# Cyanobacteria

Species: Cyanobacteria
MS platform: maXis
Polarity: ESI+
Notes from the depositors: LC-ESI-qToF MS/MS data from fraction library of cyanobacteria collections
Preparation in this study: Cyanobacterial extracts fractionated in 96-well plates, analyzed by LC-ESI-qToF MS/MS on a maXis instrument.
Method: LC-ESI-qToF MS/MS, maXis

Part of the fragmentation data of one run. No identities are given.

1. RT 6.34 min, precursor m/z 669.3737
strong (>30%): 669.379
medium (5-30%): 65.931 126.090 165.130 193.016 201.092 203.052 223.100 243.080 253.137 281.072 301.218 322.176 357.000 374.173 375.202 407.031 429.305 463.910 469.276 470.277 471.274 513.232 554.250 596.231 608.281 666.427 667.416

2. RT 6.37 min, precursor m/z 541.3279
strong (>30%): 498.495 541.333
medium (5-30%): 138.094 200.153 211.069 221.139 270.719 289.175 305.155 311.196 313.197 337.128 389.142 431.943 459.027 476.825 480.484 481.469 489.479 495.257 499.021 507.493 507.997 509.996 529.268 538.242 539.267 539.722

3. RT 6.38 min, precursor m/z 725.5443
strong (>30%): 149.128 153.085 165.094 171.101 171.948 175.150 203.181 207.126 209.117 245.137 247.202 257.242 288.911 299.204 301.215 305.147 313.272 352.068 355.145 435.138 454.141 483.375 605.408 689.538 690.519 691.394 710.402 723.303

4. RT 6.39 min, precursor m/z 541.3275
strong (>30%): 541.333
medium (5-30%): 111.086 167.038 190.057 213.162 289.174 298.681 321.919 363.289 406.898 433.952 442.480 480.480 480.986 489.487 498.501 499.004 511.502 517.208 519.514 529.384 538.340 539.347
weak (<5%): 119.050 147.122 247.090 329.306 489.977

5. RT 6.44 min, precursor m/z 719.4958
strong (>30%): 719.505
medium (5-30%): 165.183 226.960 239.192 262.142 277.215 285.138 324.900 325.212 352.176 375.252 376.274 511.264 543.372 594.788 633.828 636.080 639.257 715.445 717.416 717.480
weak (<5%): 271.066 391.057 399.843 437.296 498.865 650.457 686.438

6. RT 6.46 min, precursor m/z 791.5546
strong (>30%): 791.563
weak (<5%): 139.068 169.081 226.950 267.161 309.213 321.133 335.245 395.253 456.965 469.352 477.367 481.293 488.270 495.253 500.266 557.402 581.374 625.446 719.507 720.493 783.013 788.550 789.062 789.196 789.448 789.538 790.022

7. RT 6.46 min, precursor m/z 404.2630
strong (>30%): 188.111 395.265 404.267
medium (5-30%): 134.068 183.103 191.046 197.093 210.123 278.190 284.160 292.178 304.208 307.199 316.704 342.226 348.707 351.232 364.260 368.243 376.232 377.260 386.265 386.758 387.256 394.188 395.760 396.247 396.766

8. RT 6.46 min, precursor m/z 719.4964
strong (>30%): 719.503
weak (<5%): 128.942 133.083 155.144 165.086 192.104 201.106 211.135 273.213 288.918 294.694 313.286 320.181 323.255 325.205 336.226 359.052 419.170 439.145 452.848 522.703 567.286 581.366 623.662 635.488 679.255 717.407 717.488

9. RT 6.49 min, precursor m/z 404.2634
strong (>30%): 404.268
medium (5-30%): 135.118 165.163 195.084 199.121 202.172 210.118 223.129 264.163 267.182 281.096 286.187 298.165 304.207 327.077 337.129 344.277 355.269 355.768 366.155 367.226 373.765 385.214 386.246 393.197 395.109 396.265 401.189

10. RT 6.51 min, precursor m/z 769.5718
strong (>30%): 733.562 769.581
medium (5-30%): 131.084 165.122 301.216 313.281 319.225 361.309 375.251 643.503 661.511 679.518 697.542 698.544 715.547 716.550 734.561 751.569 752.571
weak (<5%): 133.102 137.132 225.166 317.232 319.266 513.426 662.520 663.522 767.444

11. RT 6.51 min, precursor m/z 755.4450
strong (>30%): 755.451
medium (5-30%): 122.097 125.066 151.115 176.073 220.935 252.937 259.096 282.905 310.238 327.189 341.057 352.248 377.159 403.985 418.234 531.431 572.374 593.377 654.183 658.379 687.393 694.791 735.585 741.454 749.704 751.517 753.410

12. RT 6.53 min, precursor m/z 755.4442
strong (>30%): 165.127 191.101 209.113 226.951 228.182 239.242 252.909 262.755 289.182 310.238 311.259 313.266 419.185 507.352 536.670 539.930 571.451 574.405 577.386 615.889 622.838 622.878 661.703 663.153 712.148 717.373 734.123 752.437
